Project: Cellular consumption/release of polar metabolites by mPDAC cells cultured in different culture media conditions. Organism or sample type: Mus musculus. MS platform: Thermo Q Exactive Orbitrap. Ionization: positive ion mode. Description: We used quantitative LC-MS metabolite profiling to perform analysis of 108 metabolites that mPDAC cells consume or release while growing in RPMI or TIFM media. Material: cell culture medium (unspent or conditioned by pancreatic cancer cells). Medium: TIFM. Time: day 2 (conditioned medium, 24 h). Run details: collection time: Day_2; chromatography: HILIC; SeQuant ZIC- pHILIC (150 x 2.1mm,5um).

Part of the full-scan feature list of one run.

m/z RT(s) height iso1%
173.116 574 1.5e6 -
89.217 574 1.4e6 -
119.328 574 1.4e6 -
264.965 574 1.3e6 -
206.265 574 1.3e6 -
724.506 574 1.2e6 -
74.229 574 1.1e6 -
132.077 575 7.6e9 0
133.080 575 3.4e8 1
133.074 575 7.0e7 -
159.500 575 3.8e6 -
553.821 575 3.3e6 -
341.046 575 2.9e6 -
294.446 575 2.2e6 -
384.586 575 1.9e6 -
184.731 575 1.8e6 -
232.648 575 1.5e6 -
107.608 575 1.4e6 -
73.611 575 1.3e6 -
115.998 575 1.3e6 -
88.781 575 1.3e6 -
115.618 575 1.2e6 -
74.540 575 1.2e6 -
98.002 575 1.1e6 -
74.234 575 1.0e6 -
264.144 576 2.4e6 -
162.113 576 2.2e6 -
469.813 576 1.7e6 -
237.907 576 1.6e6 -
437.021 576 1.4e6 -
541.364 576 1.4e6 -
320.607 576 1.2e6 -
85.220 576 1.0e6 -
90.055 577 7.9e7 -
132.087 577 7.9e6 -
132.117 577 5.6e6 -
662.515 577 2.3e6 -
188.444 577 1.8e6 -
99.431 577 1.3e6 -
192.272 577 1.3e6 -
70.637 577 1.2e6 -
109.809 577 1.2e6 -
86.420 577 1.1e6 -
132.071 578 2.2e7 -
132.066 578 1.0e7 -
114.067 578 5.3e6 -
159.498 578 3.9e6 -
132.047 578 3.9e6 -
148.133 578 2.3e6 -
350.418 578 1.9e6 -
132.058 579 4.8e6 -
93.065 579 4.0e6 -
132.038 579 3.5e6 -
91.059 581 2.4e6 -
157.081 581 1.9e6 -
224.262 581 1.3e6 -
132.063 582 1.8e7 -
132.093 582 1.6e7 -
132.083 583 3.0e7 -
129.066 583 3.1e6 -
132.085 584 1.2e7 -
188.446 584 1.0e6 -
169.059 585 4.5e6 -
174.076 585 1.4e6 -
132.095 586 4.9e6 -
147.070 586 2.9e6 -
638.002 588 1.3e6 -
124.079 588 1.1e6 -
147.093 589 2.4e6 -
88.076 589 1.7e6 -
424.025 589 1.4e6 -
152.100 590 2.5e6 -
130.055 590 1.8e6 -
293.146 590 1.2e6 -
298.163 590 1.1e6 -
147.077 591 6.9e8 5
151.090 591 8.5e6 -
152.094 592 3.0e8 0
130.050 592 2.4e8 5
135.067 592 6.3e7 -
171.077 592 9.7e6 -
84.045 592 5.7e6 -
148.074 592 4.4e6 -
176.094 592 3.8e6 -
134.064 592 2.4e6 -
110.027 592 2.0e6 -
101.071 592 1.9e6 -
148.004 592 1.1e6 -
685.187 594 1.9e6 -
88.058 594 1.6e6 -
147.067 594 1.2e6 -
153.091 595 2.1e6 -
152.087 595 2.1e6 -
130.045 595 1.5e6 -
126.022 596 5.9e7 3
143.049 596 6.3e6 -
254.041 596 1.8e6 -
146.053 596 1.7e6 -
167.049 597 4.1e6 -
251.037 597 3.6e6 -
170.053 597 1.0e6 -
129.026 598 1.7e7 -
190.119 598 2.2e6 -
133.061 601 1.6e7 -
137.075 601 3.1e6 -
182.132 602 4.6e6 -
132.073 602 3.5e6 -
104.071 604 4.3e7 -
189.124 604 2.7e6 6
197.095 605 5.0e6 -
93.065 605 1.9e6 -
134.081 605 1.7e6 -
132.063 605 1.1e6 -
190.072 607 3.7e6 8
87.044 607 3.7e6 5
86.060 608 4.0e6 -
227.115 608 1.9e6 14
104.071 610 1.2e8 0
108.084 611 7.4e6 -
87.044 611 4.6e6 -
105.074 611 4.3e6 11
86.060 611 4.2e6 -
109.060 614 6.7e6 -
78.046 614 6.1e6 -
219.098 614 2.3e6 10
157.098 614 1.1e6 -
147.077 615 4.9e7 -
76.040 615 1.3e7 -
227.125 615 1.2e6 -
104.071 616 9.0e7 -
228.100 616 1.1e6 -
148.061 617 2.8e7 -
109.060 617 1.5e7 -
106.050 617 1.0e7 3
118.061 618 1.5e7 -
119.073 618 1.2e6 -
76.040 620 2.7e7 2
78.046 620 2.1e7 -
117.066 620 2.0e6 -
194.085 620 1.7e6 -
214.092 620 1.6e6 -
212.096 621 3.6e7 -
184.085 622 2.7e6 -
184.096 622 1.2e6 -
395.162 622 1.1e6 -
118.061 623 2.7e7 4
367.140 623 5.0e6 11
148.054 623 1.3e6 -
184.074 624 8.8e8 6
262.051 624 1.9e7 4
185.071 624 2.7e6 -
213.099 624 2.5e6 -
148.067 624 2.1e6 -
125.000 624 1.3e6 -
102.055 625 2.1e6 -
189.091 625 1.5e6 -
148.061 627 2.9e8 5
153.078 627 1.6e8 -
184.065 627 5.6e6 -
152.074 627 4.6e6 -
206.056 627 2.9e6 -
359.170 627 1.7e6 -
184.060 627 1.2e6 -
84.045 628 2.5e6 -
155.082 628 1.4e6 -
165.097 630 6.9e6 -
271.142 630 3.3e6 -
198.085 630 2.6e6 -
181.120 630 1.5e6 -
176.103 631 1.5e8 6
182.124 631 3.8e7 -
159.077 631 3.1e7 6
200.103 631 1.1e6 -
177.101 632 1.4e6 -
104.107 634 9.4e7 -
162.077 636 1.0e7 6
168.097 636 3.7e6 -
363.167 637 1.4e6 -
144.066 637 1.1e6 -
138.059 638 3.6e7 -
134.045 638 2.8e7 3
104.116 642 1.9e6 -
104.102 645 2.5e6 -
212.044 648 6.1e6 -
104.107 649 1.2e9 6
276.120 649 4.5e6 12
113.164 650 4.4e7 4
105.104 650 3.5e6 -
88.076 650 1.9e6 -
182.085 650 1.2e6 -
205.082 651 6.2e6 9
104.114 651 1.5e6 -
104.104 653 9.4e6 -
104.118 653 3.8e6 -
104.123 654 1.4e6 -
104.096 655 2.1e6 -
104.117 656 2.8e6 -
105.105 656 2.4e6 11
105.114 657 1.6e6 -
104.121 657 1.4e6 -
